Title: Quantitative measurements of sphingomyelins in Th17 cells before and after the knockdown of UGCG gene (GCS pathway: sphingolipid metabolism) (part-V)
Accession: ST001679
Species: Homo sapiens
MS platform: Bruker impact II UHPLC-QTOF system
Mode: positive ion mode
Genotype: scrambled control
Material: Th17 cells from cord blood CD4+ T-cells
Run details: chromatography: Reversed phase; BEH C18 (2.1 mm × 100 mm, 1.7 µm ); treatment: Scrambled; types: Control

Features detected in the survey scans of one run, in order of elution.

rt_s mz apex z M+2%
430 681.516 1.1e3 - -
430 1114.340 9.9e2 1 75
430 593.489 9.6e2 - -
430 485.298 8.1e2 - -
430 621.459 3.2e3 1 -
430 605.487 9.9e2 - -
431 715.526 1.5e3 - -
431 825.618 1.4e3 1 -
431 610.461 9.9e2 - -
431 701.543 9.9e2 - -
431 565.351 8.9e2 - -
431 718.650 8.2e2 - -
431 717.518 2.0e3 1 -
431 749.582 1.3e3 - -
431 771.635 8.4e2 - -
431 849.585 8.4e2 - -
431 1030.693 7.9e2 - -
432 675.575 1.4e3 1 -
432 877.631 1.1e3 1 -
432 766.650 3.5e3 1 -
432 385.330 2.1e3 2 -
432 346.152 9.8e2 - -
432 808.568 7.7e2 - -
433 784.660 3.3e3 1 -
433 748.578 2.1e3 - -
433 637.620 2.1e3 1 -
433 659.601 2.0e3 1 -
433 806.642 1.8e3 1 -
433 541.514 8.2e2 - -
434 593.445 1.6e3 1 -
434 642.565 8.8e2 - -
434 558.541 1.2e3 - -
434 226.103 1.0e3 - -
434 706.586 9.9e2 - -
434 669.481 9.6e2 - -
434 828.680 8.5e2 - -
434 688.515 8.2e2 - -
435 934.336 1.4e3 - -
435 935.337 1.4e3 1 44
435 663.491 1.1e3 - -
435 333.296 7.8e2 - -
435 727.489 1.2e3 - -
436 803.664 9.7e2 - -
436 563.535 9.3e2 - -
436 837.675 8.4e2 - -
437 683.596 4.4e3 1 -
437 713.563 4.3e3 1 -
437 674.623 1.1e3 - -
437 755.502 9.0e2 - -
437 419.312 8.8e2 - -
437 776.573 1.2e3 - -
437 671.553 1.1e3 1 -
437 784.615 9.1e2 - -
438 687.548 5.5e3 1 22
438 755.553 5.3e3 1 -
438 640.582 5.2e3 1 13
438 645.538 5.2e3 1 15
438 605.545 2.3e3 1 -
438 666.598 1.5e3 1 -
438 827.693 1.3e3 1 -
438 719.524 1.3e3 - -
438 753.504 1.2e3 - -
438 685.478 1.0e3 - -
438 711.494 8.2e2 - -
438 687.479 8.1e2 - -
438 557.441 8.0e2 - -
438 362.923 8.0e2 - -
438 604.529 7.9e2 - -
439 678.472 2.8e3 - -
439 776.648 1.7e3 - -
439 739.579 1.7e3 1 -
439 896.703 1.5e3 1 -
439 648.624 8.2e2 - -
439 734.623 2.8e3 1 -
439 555.529 2.0e3 1 -
439 341.302 1.6e3 - -
439 710.615 1.1e3 - -
439 659.478 1.0e3 - -
439 775.578 1.0e3 - -
439 721.550 8.8e2 - -
439 715.575 8.6e2 - -
439 425.431 8.5e2 - -
439 729.487 8.4e2 - -
440 870.688 3.8e3 1 23
440 679.558 3.3e3 1 -
440 758.600 2.5e3 1 -
440 313.270 2.2e3 - -
440 733.501 9.7e2 - -
440 488.354 7.5e2 - -
440 614.567 4.6e3 - -
440 631.550 3.6e3 1 19
440 1100.738 2.3e3 1 40
440 948.278 1.3e3 1 48
440 947.278 1.3e3 - -
440 1060.749 1.2e3 1 -
440 451.447 9.1e2 - -
440 701.543 8.4e2 - -
440 678.634 8.0e2 - -
440 651.645 7.5e2 - -
441 708.504 8.3e2 - -
441 844.672 3.0e3 1 -
441 621.454 8.3e2 - -
442 392.336 7.7e2 - -
442 637.464 1.2e3 - -
442 823.661 1.0e3 - -
442 786.671 7.7e2 - -
443 773.622 1.0e3 - -
443 768.664 7.8e2 - -
443 816.614 1.0e3 - -
444 818.656 1.4e3 - -
444 786.656 9.6e2 - -
444 240.964 8.6e2 - -
445 807.585 2.3e3 1 -
445 661.533 1.8e3 - -
445 214.892 8.6e2 - -
445 617.431 8.6e2 - -
445 378.897 7.8e2 - -
445 717.537 1.4e3 - -
445 819.660 7.7e2 - -
446 815.609 1.7e3 - -
446 310.910 1.0e3 - -
446 781.569 3.5e3 1 31
446 710.546 2.8e3 1 42
446 692.522 7.7e2 - -
447 648.624 4.8e3 1 -
447 686.579 4.0e3 1 16
447 691.521 1.0e3 - -
447 791.593 8.1e2 - -
447 765.597 8.0e2 - -
447 743.553 1.0e3 1 -
448 311.886 7.8e2 - -
448 697.547 2.2e3 1 -
448 676.619 1.7e3 1 -
448 790.592 1.3e3 - -
448 718.540 9.4e2 - -
448 371.237 8.0e2 - -
448 681.574 7.6e2 - -
449 649.487 9.9e2 1 -
449 777.574 1.2e3 1 -
449 1008.354 9.0e2 1 78
450 644.590 3.2e3 1 -
450 651.483 1.6e3 1 54
450 692.651 1.3e3 - -
451 604.598 5.1e3 1 -
451 857.544 2.9e3 1 64
451 622.609 1.6e3 1 -
451 675.506 1.5e3 1 -
451 804.697 9.4e2 - -
451 660.564 1.7e3 - -
451 833.573 8.9e2 - -
452 795.623 1.2e3 1 -
452 635.452 1.1e3 - -
452 746.601 8.8e2 - -
452 291.053 9.8e2 - -
452 878.810 9.4e2 1 -
453 812.692 3.9e3 1 -
453 834.673 2.2e3 1 -
453 399.345 2.0e3 2 -
453 723.564 1.2e3 - -
453 621.480 1.2e3 1 -
453 284.292 9.1e2 - -
453 837.676 5.1e3 1 19
453 794.682 4.3e3 1 19
453 714.527 3.1e3 - -
453 707.590 2.5e3 1 -
453 853.649 1.3e3 1 -
454 337.040 8.4e2 - -
454 767.610 3.4e3 1 -
454 809.599 3.1e3 1 22
454 763.658 3.0e3 - -
454 781.535 3.0e3 - -
454 810.552 1.3e3 - -
454 808.561 1.1e3 - -
454 650.638 8.5e2 - -
454 993.690 7.6e2 1 -
455 755.519 5.6e3 1 60
455 1027.161 2.5e3 1 60
455 1025.161 1.9e3 1 -
455 783.536 1.8e3 1 -
455 807.550 1.3e3 - -
455 793.626 9.1e2 1 -
455 325.318 8.9e2 - -
455 747.540 8.6e2 - -
455 406.241 8.2e2 - -
455 725.517 8.2e2 - -
455 648.624 9.9e2 - -
455 711.489 9.2e2 - -
455 564.355 8.5e2 - -
456 762.655 6.0e3 - -
456 782.539 1.7e3 - -
456 814.685 1.1e3 - -
456 764.662 9.7e2 - -
456 752.666 9.3e2 - -
456 469.388 8.3e2 - -
456 600.551 7.7e2 - -
456 593.438 1.5e3 1 -
456 751.652 1.3e3 - -
456 733.611 9.8e2 - -
456 308.050 9.7e2 - -
456 547.398 7.7e2 - -
